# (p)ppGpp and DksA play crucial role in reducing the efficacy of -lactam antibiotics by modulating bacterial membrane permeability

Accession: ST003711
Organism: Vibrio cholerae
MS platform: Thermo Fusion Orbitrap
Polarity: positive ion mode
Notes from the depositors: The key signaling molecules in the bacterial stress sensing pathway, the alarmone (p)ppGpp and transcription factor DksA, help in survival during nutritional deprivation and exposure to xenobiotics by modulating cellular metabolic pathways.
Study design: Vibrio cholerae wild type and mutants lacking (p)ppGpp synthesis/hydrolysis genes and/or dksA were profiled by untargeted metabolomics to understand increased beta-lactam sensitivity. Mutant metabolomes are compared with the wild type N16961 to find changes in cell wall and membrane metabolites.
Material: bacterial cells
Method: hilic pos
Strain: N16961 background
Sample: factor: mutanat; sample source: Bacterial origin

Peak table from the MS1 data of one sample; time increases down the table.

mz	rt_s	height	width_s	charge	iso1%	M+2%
656.5826	1215	1.0e4	32	-	-	-
368.7225	1215	7.7e3	94	-	-	-
343.7464	1215	5.7e3	50	-	-	-
274.2459	1215	4.4e3	23	-	-	-
144.1384	1216	1.3e4	57	-	-	-
244.2636	1218	7.7e3	20	-	-	-
450.6161	1218	7.4e3	55	-	-	-
292.7979	1218	7.1e3	64	-	-	-
115.0503	1218	5.8e3	85	-	-	-
318.7248	1220	1.9e4	103	-	-	-
376.6837	1220	1.2e4	90	-	-	-
532.5618	1220	7.1e3	80	-	-	-
677.5117	1220	6.6e3	41	-	-	-
534.5591	1220	5.8e3	83	-	-	-
219.1744	1220	5.5e3	18	-	-	-
386.6940	1222	7.2e3	96	-	-	-
584.6095	1222	5.2e3	16	-	-	-
258.2792	1224	2.1e4	12	-	-	-
394.6550	1224	5.0e3	28	-	-	-
553.5601	1224	4.8e3	16	-	-	-
302.7507	1225	1.7e4	106	-	-	-
458.6289	1225	1.1e4	80	-	-	-
226.1591	1225	5.5e3	18	-	-	-
512.5772	1225	5.0e3	34	-	-	-
668.4946	1225	4.5e3	11	-	-	-
244.7919	1227	1.7e4	114	-	-	-
832.2406	1227	1.2e4	37	1	74	61
374.6860	1227	1.0e4	99	-	-	-
392.6579	1227	9.0e3	83	-	-	-
380.7070	1227	5.3e3	71	-	-	-
907.2600	1227	4.8e3	20	-	-	-
560.6298	1227	4.5e3	18	-	-	-
684.6139	1229	7.3e3	35	1	49	-
274.8265	1229	5.0e3	21	-	-	-
548.5357	1229	4.6e3	35	-	-	-
400.6706	1231	1.4e4	99	-	-	-
249.1962	1231	7.6e3	11	-	-	-
282.2793	1231	6.2e3	60	-	-	-
456.6317	1231	5.9e3	18	-	-	-
460.6264	1231	5.8e3	76	-	-	-
476.6004	1231	5.3e3	18	-	-	-
294.7899	1231	4.6e3	20	-	-	-
186.2217	1231	4.4e3	11	-	-	-
300.7534	1232	1.5e4	89	-	-	-
268.2384	1232	1.4e4	12	-	-	-
228.8179	1232	1.1e4	114	-	-	-
403.1107	1232	6.7e3	41	-	-	-
434.3126	1232	5.8e3	43	-	-	-
906.2589	1232	5.6e3	12	-	-	-
558.5854	1232	5.3e3	71	-	-	-
334.1122	1234	1.9e4	12	-	-	-
324.7405	1234	1.5e4	117	-	-	-
246.7897	1234	6.3e3	92	-	-	-
306.2721	1234	5.0e3	18	-	-	-
101.0962	1234	4.8e3	37	-	-	-
145.1336	1234	4.5e3	12	-	-	-
254.2227	1236	2.5e4	16	1	17	-
247.1805	1236	1.4e4	20	-	-	-
398.6731	1236	1.1e4	99	-	-	-
361.9816	1236	5.8e3	55	-	-	-
433.2417	1236	4.5e3	11	-	-	-
360.7093	1238	7.3e3	98	-	-	-
390.6600	1240	7.8e3	110	-	-	-
227.2118	1240	6.6e3	20	-	-	-
112.0758	1240	4.5e3	14	-	-	-
364.3422	1241	6.4e3	90	-	-	-
448.6187	1241	5.3e3	80	-	-	-
81.0449	1241	5.1e3	18	-	-	-
342.6830	1241	4.6e3	16	-	-	-
213.1962	1243	1.3e4	21	-	-	-
215.2231	1243	8.1e3	119	-	-	-
209.2013	1243	6.5e3	16	-	-	-
152.8883	1243	5.9e3	75	-	-	-
137.1074	1243	5.1e3	20	-	-	-
330.9488	1243	4.7e3	60	-	-	-
240.2071	1245	2.2e4	18	-	-	-
570.5357	1245	5.0e3	16	-	-	-
248.1856	1245	4.5e3	25	-	-	-
130.1591	1248	7.2e4	34	-	-	-
682.4868	1250	5.9e3	7	-	-	-
90.0551	1250	4.8e3	20	-	-	-
226.1914	1252	4.8e4	28	1	13	-
606.4654	1252	4.6e3	12	-	-	-
98.0602	1252	4.5e3	21	-	-	-
131.1625	1254	8.7e3	27	-	-	-
394.3468	1256	5.1e3	32	-	-	-
182.1904	1257	1.4e4	12	-	-	-
212.1183	1257	9.7e3	25	-	-	-
453.1675	1257	5.7e3	21	-	-	-
658.5096	1257	5.6e3	35	-	-	-
433.2417	1257	5.3e3	18	-	-	-
72.0809	1257	5.1e3	39	-	-	-
185.1649	1259	1.7e4	28	-	-	-
288.2898	1259	5.3e3	11	-	-	-
155.1543	1261	7.6e3	34	-	-	-
524.5441	1261	5.1e3	43	-	-	-
735.3701	1261	5.1e3	32	-	-	-
624.4366	1261	4.5e3	21	-	-	-
206.1540	1263	8.6e3	18	-	-	-
583.5101	1263	5.1e3	32	-	-	-
200.1839	1266	6.1e3	167	-	-	-
112.0758	1266	5.3e3	25	-	-	-
293.1959	1266	5.0e3	46	-	-	-
212.1758	1270	2.0e4	46	-	-	-
627.4924	1270	5.0e3	34	-	-	-
262.1802	1270	4.6e3	30	-	-	-
124.0870	1271	5.3e3	39	-	-	-
717.3987	1271	5.2e3	25	-	-	-
330.9488	1271	4.8e3	51	-	-	-
372.7576	1271	4.4e3	14	-	-	-
703.4219	1273	5.8e3	64	-	-	-
680.3975	1273	5.6e3	44	-	-	-
567.5366	1273	5.5e3	27	-	-	-
468.3895	1273	4.7e3	16	-	-	-
496.4210	1275	4.9e3	41	-	-	-
306.2720	1277	5.7e3	32	-	-	-
190.8232	1277	4.6e3	46	-	-	-
706.3535	1277	4.6e3	32	-	-	-
235.1904	1277	4.4e3	67	-	-	-
721.3932	1279	6.7e3	122	-	-	-
659.4400	1279	6.4e3	35	-	-	-
192.1747	1279	5.8e3	37	-	-	-
464.6613	1279	4.8e3	16	-	-	-
557.5542	1279	4.8e3	50	-	-	-
101.1075	1282	6.7e3	87	-	-	-
329.7646	1282	6.6e3	119	-	-	-
282.2792	1282	6.3e3	112	-	-	-
752.3326	1282	6.2e3	43	-	-	-
246.1601	1282	5.4e3	30	-	-	-
723.3905	1282	5.1e3	23	-	-	-
674.4062	1284	7.4e3	103	-	-	-
276.1959	1284	4.8e3	66	-	-	-
286.2377	1284	4.8e3	25	-	-	-
178.1227	1286	3.5e4	53	-	-	-
403.1107	1286	6.4e3	27	-	-	-
556.2753	1286	5.7e3	74	-	-	-
429.2403	1286	5.1e3	34	-	-	-
367.7049	1286	5.1e3	46	-	-	-
191.1179	1286	4.9e3	67	-	-	-
98.0602	1286	4.7e3	12	-	-	-
198.1601	1287	6.0e3	69	-	-	-
351.3300	1287	6.0e3	160	-	-	-
232.1445	1287	5.8e3	18	-	-	-
512.5640	1287	5.2e3	60	-	-	-
144.1213	1287	4.9e3	90	-	-	-
192.1383	1289	1.5e4	35	-	-	-
448.6874	1291	5.1e3	14	-	-	-
81.0449	1291	4.7e3	18	-	-	-
712.3456	1293	6.8e3	55	-	-	-
768.3068	1293	5.9e3	50	-	-	-
766.3097	1293	5.6e3	41	-	-	-
342.6831	1293	5.1e3	71	-	-	-
99.1170	1293	4.9e3	21	-	-	-
179.1260	1295	4.8e3	20	-	-	-
332.3312	1296	6.0e3	46	-	-	-
89.0599	1296	4.9e3	51	-	-	-
661.4373	1298	7.2e3	137	-	-	-
143.1180	1300	5.5e4	129	-	-	-
388.7315	1302	7.3e3	73	-	-	-
606.4652	1302	6.0e3	59	-	-	-
390.7289	1302	5.8e3	51	-	-	-
364.3422	1302	5.3e3	20	-	-	-
966.2170	1302	4.5e3	12	-	-	-
117.1387	1302	4.5e3	23	-	-	-
403.6971	1303	5.5e3	55	-	-	-
865.5642	1303	4.7e3	11	-	-	-
240.8662	1305	6.1e3	119	-	-	-
680.3975	1305	5.3e3	25	-	-	-
217.1071	1305	4.7e3	18	-	-	-
184.1445	1307	3.7e4	131	-	-	-
318.1912	1309	6.5e3	53	-	-	-
139.0696	1309	5.6e3	20	-	-	-
438.3791	1309	5.5e3	80	-	-	-
382.6699	1310	6.2e3	83	-	-	-
438.6312	1310	6.0e3	44	-	-	-
614.4500	1314	4.7e3	27	-	-	-
528.4108	1314	4.5e3	20	-	-	-
178.1339	1316	1.2e4	27	-	-	-
819.3631	1316	5.9e3	12	-	-	-
425.6631	1316	5.7e3	103	-	-	-
407.6918	1316	5.0e3	69	-	-	-
930.2741	1316	4.6e3	18	-	-	-
799.7427	1318	6.4e3	37	-	-	-
532.5326	1318	5.1e3	99	-	-	-
191.1040	1318	4.9e3	16	-	-	-
834.6492	1319	4.6e3	20	-	-	-
663.4353	1321	5.2e3	115	-	-	-
583.5104	1321	4.5e3	28	-	-	-
314.7988	1323	5.7e3	99	-	-	-
347.3157	1323	4.4e3	23	-	-	-
400.6415	1325	6.7e3	129	-	-	-
524.5437	1325	5.6e3	41	-	-	-
557.5542	1325	5.2e3	28	-	-	-
111.0554	1325	4.4e3	20	-	-	-
848.5540	1326	6.3e3	37	-	-	-
306.2721	1326	6.3e3	55	-	-	-
98.0602	1326	5.0e3	27	-	-	-
108.0809	1326	4.9e3	39	-	-	-
274.2741	1326	4.7e3	11	-	-	-
766.3095	1326	4.7e3	23	-	-	-
768.3070	1326	4.7e3	25	-	-	-
251.9811	1326	4.6e3	18	-	-	-
128.1435	1330	1.6e4	39	-	-	-
390.7289	1330	4.6e3	25	-	-	-
115.0503	1334	6.3e3	57	-	-	-
226.1802	1334	6.1e3	53	-	-	-
850.5511	1334	6.1e3	41	-	-	-
263.2493	1334	5.7e3	131	-	-	-
760.2199	1334	5.4e3	25	-	-	-
235.1904	1334	5.0e3	57	-	-	-
112.0758	1337	5.1e3	20	-	-	-
267.1719	1337	4.6e3	16	-	-	-
299.0541	1339	5.6e3	16	-	-	-
819.3621	1339	4.9e3	14	-	-	-
217.1071	1339	4.5e3	14	-	-	-
372.3191	1341	5.5e3	39	-	-	-
326.2538	1341	5.1e3	16	-	-	-
512.5640	1342	5.3e3	30	-	-	-
525.2809	1342	4.5e3	12	-	-	-
778.8131	1344	5.1e3	18	-	-	-
782.8076	1344	4.5e3	12	-	-	-
444.4049	1346	5.3e3	27	-	-	-
153.1274	1348	5.6e3	35	-	-	-
293.1959	1348	5.0e3	18	-	-	-
192.1747	1348	5.0e3	34	-	-	-
98.0714	1348	4.8e3	18	-	-	-
477.6296	1348	4.5e3	21	-	-	-
881.4634	1350	5.1e3	21	-	-	-
930.2739	1350	4.5e3	30	-	-	-
218.1540	1351	4.5e3	14	-	-	-
262.1803	1351	4.5e3	23	-	-	-
834.6491	1353	4.9e3	20	-	-	-
434.3128	1355	3.3e4	7	-	-	-
414.2154	1355	2.4e4	9	-	-	-
907.4224	1355	5.8e3	18	-	-	-
844.6347	1357	5.1e3	18	-	-	-
721.3931	1357	5.0e3	18	-	-	-
659.4400	1357	4.7e3	16	-	-	-
967.1776	1357	4.4e3	16	-	-	-
538.1625	1358	5.7e3	23	-	-	-
941.2930	1358	4.7e3	23	-	-	-
268.8314	1364	5.2e3	18	-	-	-
915.3369	1367	5.1e3	14	-	-	-
978.1250	1369	4.5e3	21	-	-	-
